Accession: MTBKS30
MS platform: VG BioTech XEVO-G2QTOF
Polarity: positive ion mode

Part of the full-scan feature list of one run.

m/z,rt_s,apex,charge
235.179,214,1.2e3,-
117.035,219,5.9e1,-
177.051,220,1.4e2,-
145.026,220,1.1e2,-
611.162,235,3.2e3,1
465.104,235,3.1e3,1
85.027,235,3.4e2,-
303.050,236,1.9e4,1
129.054,236,5.2e2,-
147.064,236,3.5e2,-
465.063,237,4.1e1,-
449.118,237,5.7e1,-
449.108,246,5.4e2,-
288.060,247,5.3e2,-
596.180,247,1.4e2,-
450.117,248,7.3e1,-
147.068,251,1.3e2,-
595.165,251,1.9e3,-
449.107,251,1.9e3,1
287.055,252,1.2e4,1
129.054,252,3.7e2,-
597.170,252,1.1e2,-
145.045,252,5.6e1,-
85.028,253,3.0e2,-
563.194,261,2.3e2,-
386.135,261,8.7e1,-
177.054,262,5.0e2,-
386.151,262,9.6e1,-
145.030,263,6.1e1,-
576.299,271,4.0e2,-
143.071,271,2.2e1,-
107.084,275,8.4e1,-
122.024,275,6.0e1,-
111.079,276,4.0e1,-
609.295,276,1.8e3,1
404.189,276,1.5e3,-
283.168,276,1.5e3,-
422.201,276,1.3e3,-
171.080,276,9.4e2,-
263.140,276,3.5e2,-
